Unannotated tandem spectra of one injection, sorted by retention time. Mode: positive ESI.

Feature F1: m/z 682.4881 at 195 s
#mass/charge	Height
103.0436	0.02
324.1833	0.25
327.2829	0.07
338.2005	0.13
338.2377	0.03
342.1929	0.23
430.2487	0.16
608.4529	0.04
664.4699	0.11
664.5018	0.17
682.4941	1.00

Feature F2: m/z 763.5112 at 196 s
#mass/charge	Height
309.2083	0.19
327.2231	0.14
383.2509	0.14
401.2581	0.25
419.2098	0.05
443.2733	0.04
479.2549	0.05
635.4927	0.14
635.5121	0.05
653.5044	0.38
667.5173	0.11
690.4521	0.05
727.5433	0.45
763.5159	1.00

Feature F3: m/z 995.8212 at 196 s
#mass/charge	Height
597.4148	0.06
637.5273	0.09
651.3813	0.10
651.4097	0.08
651.4930	0.08
651.5391	1.00
651.5787	0.06
669.5268	0.08
707.5057	0.06
711.5544	0.34
935.6161	0.10
935.7371	0.05
978.6168	0.10
995.8275	0.59

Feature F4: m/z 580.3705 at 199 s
#mass/charge	Height
88.1139	0.05
119.0790	0.13
149.0274	0.05
185.0921	0.07
203.1411	0.02
219.1720	1.00
238.0712	0.08
396.0378	0.05
458.2040	0.03
500.2190	0.06

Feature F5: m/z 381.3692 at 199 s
#mass/charge	Height
154.9305	0.15
170.1071	0.10
172.9417	1.00
214.9519	0.26
214.9899	0.06
215.9584	0.23
233.0047	0.42
260.9295	0.19
260.9535	0.32
260.9770	0.10
278.9815	0.20

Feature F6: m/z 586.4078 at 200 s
#mass/charge	Height
119.0868	0.24
129.0521	0.02
133.0985	0.06
135.0822	0.11
150.0517	0.03
225.1847	0.09
273.2629	0.08
289.2516	0.17
449.3004	0.03
466.2382	0.04
526.2780	0.11
542.2096	0.06
569.3801	1.00
586.4000	0.42

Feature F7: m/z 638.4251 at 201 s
#mass/charge	Height
59.0638	0.19
353.1854	0.01
354.1979	0.03
466.9774	0.01
525.1826	0.01
526.2327	0.03
527.0148	0.04
582.2297	0.01
582.2592	0.06
582.3063	0.01
638.4228	1.00

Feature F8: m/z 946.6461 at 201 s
#mass/charge	Height
219.1737	0.02
602.3527	1.00
946.6593	0.19

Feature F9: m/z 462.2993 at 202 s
#mass/charge	Height
131.0840	0.05
133.0652	0.02
135.0793	0.08
195.1183	0.02
207.1118	0.07
209.1149	0.08
209.1326	0.06
237.1620	1.00
341.0081	0.07
445.1255	0.10
445.2700	0.08

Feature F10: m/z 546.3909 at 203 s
#mass/charge	Height
102.1290	0.19
119.0865	0.41
133.1124	0.11
167.9894	0.24
177.0910	0.63
229.0791	1.00
391.3893	0.37
409.4070	0.19

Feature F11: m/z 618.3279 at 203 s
#mass/charge	Height
88.1125	0.07
149.0247	0.03
454.1664	0.05
472.2063	0.02
514.2034	0.04
618.3333	1.00

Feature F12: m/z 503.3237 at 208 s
#mass/charge	Height
59.0624	0.20
59.0684	0.07
59.0747	0.13
323.2230	1.00
341.2380	0.11
383.2406	0.57
503.3274	0.92

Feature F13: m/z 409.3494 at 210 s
#mass/charge	Height
57.0730	0.02
71.0868	0.03
113.1348	0.03
121.0276	0.02
149.0227	1.00
150.0264	0.50
167.0341	0.09
168.0364	0.08
261.1486	0.03
279.1559	0.04
280.1590	0.10
349.2430	0.04
392.2854	0.51
409.3465	0.29

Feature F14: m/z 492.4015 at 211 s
#mass/charge	Height
60.0813	0.01
102.1282	1.00
167.9914	0.02
175.1106	0.01
251.0442	0.18
307.1068	0.30
363.1672	0.77
411.0956	0.05
419.2307	0.38
475.2942	0.60
475.3239	0.11
492.3970	0.43

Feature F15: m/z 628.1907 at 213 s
#mass/charge	Height
223.0633	0.46
266.9954	0.44
281.0495	0.22
285.0090	0.10
297.0792	0.13
341.0175	0.22
355.0666	0.99
371.1008	1.00
429.0850	0.24
445.1245	0.20
577.1166	0.10
593.1412	0.10
611.1590	0.16
628.1923	0.81

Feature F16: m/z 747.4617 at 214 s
#mass/charge	Height
276.0963	0.10
294.1087	0.05
382.1346	0.08
400.1477	0.07
438.1991	0.09
456.2053	0.05
506.1877	0.49
544.2324	0.05
562.2491	0.48
600.3152	0.05
618.3135	1.00
674.3749	0.38
730.4377	0.19
747.4614	0.49

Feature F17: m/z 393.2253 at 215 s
#mass/charge	Height
57.0704	0.02
71.0880	0.09
72.0910	0.02
113.1331	0.02
121.0283	0.03
149.0227	1.00
150.0269	0.75
151.0291	0.47
167.0302	0.09
168.0372	0.30
169.0433	0.17
280.1624	0.05
281.1671	0.13
351.0288	0.05

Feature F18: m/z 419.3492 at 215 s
#mass/charge	Height
125.0593	0.03
149.0198	0.38
331.1214	0.10
401.3373	0.06
402.2666	0.11
419.3442	1.00

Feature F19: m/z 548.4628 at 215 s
#mass/charge	Height
119.0860	0.24
133.0636	0.08
235.1478	0.02
243.1011	0.03
251.2019	0.02
263.1265	0.04
279.2307	0.02
307.1209	0.04
397.1968	0.12
411.1705	0.04
468.3862	0.02
531.2730	1.00
531.4277	0.02
531.4567	0.03

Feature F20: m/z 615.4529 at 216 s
#mass/charge	Height
133.0817	0.02
281.0530	0.04
319.1876	0.04
335.1877	0.01
495.2193	0.03
495.2413	0.13
606.9298	0.10
615.4552	1.00

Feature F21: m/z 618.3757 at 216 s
#mass/charge	Height
88.1138	0.24
133.0988	0.02
149.0215	0.09
323.2233	0.06
577.1862	0.02
618.3704	1.00

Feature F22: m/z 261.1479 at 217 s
#mass/charge	Height
54.9901	0.04
98.9764	1.00
99.9787	0.19
101.0218	0.03
139.9998	0.14
141.0080	0.11
157.0129	0.05
158.9962	0.19
159.0328	0.17
160.0002	0.26
160.0396	0.12
177.0449	0.04
178.0146	0.08
201.0202	0.04

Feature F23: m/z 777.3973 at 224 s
#mass/charge	Height
163.1094	0.06
219.1733	0.03
381.2946	0.04
486.1517	0.05
498.1394	0.04
542.2037	0.06
592.1935	0.04
602.2020	0.03
648.2416	0.16
648.2678	0.07
656.3201	0.03
704.3057	1.00
760.3713	0.84
777.3976	0.31

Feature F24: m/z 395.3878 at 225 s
#mass/charge	Height
115.1562	0.04
149.0199	0.33
150.0285	0.05
151.0293	0.14
152.0300	0.14
195.1225	0.22
378.3148	0.23
395.3825	1.00

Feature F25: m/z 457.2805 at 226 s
#mass/charge	Height
98.9805	0.04
131.0042	0.01
149.0163	0.02
323.2244	1.00
337.2528	0.11
341.2354	0.44
341.2678	0.04
397.2571	0.18
397.2909	0.12
397.3035	0.06
401.2299	0.06
415.2923	0.08
457.2760	0.73

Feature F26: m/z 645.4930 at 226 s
#mass/charge	Height
157.1033	0.04
184.0742	0.40
585.3748	0.04
645.4871	1.00

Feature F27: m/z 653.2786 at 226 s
#mass/charge	Height
409.0703	0.09
541.1486	0.23
580.2674	0.05
593.2101	0.03
597.2081	0.29
597.2322	0.12
636.3156	0.09
636.3468	0.03
653.2769	1.00

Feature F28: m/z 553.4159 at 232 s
#mass/charge	Height
59.0639	0.14
321.1019	0.01
433.2452	0.02
457.2685	0.03
473.3436	0.03
493.1928	0.02
493.2492	0.03
493.3524	0.03
553.4174	1.00

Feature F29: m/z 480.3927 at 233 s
#mass/charge	Height
88.1119	1.00
89.1148	0.29
90.0936	0.13
149.0266	0.14
207.0358	0.12
223.0634	0.46
281.0477	0.55
355.0660	0.11
371.0955	0.55
419.9586	0.12
462.2505	0.12
463.1231	0.18
463.3806	0.43
480.3943	0.69

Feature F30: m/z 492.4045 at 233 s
#mass/charge	Height
60.0851	0.04
100.1127	0.04
102.1282	1.00
251.0392	0.10
251.0502	0.03
307.1084	0.15
363.1688	0.23
363.1850	0.04
419.2325	0.15
419.2495	0.04
475.1856	0.01
475.2950	0.37
492.4019	0.39

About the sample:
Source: Homo sapiens
Study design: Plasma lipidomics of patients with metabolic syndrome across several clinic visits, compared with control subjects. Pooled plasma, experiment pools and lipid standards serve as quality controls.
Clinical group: control
Material: plasma
Project: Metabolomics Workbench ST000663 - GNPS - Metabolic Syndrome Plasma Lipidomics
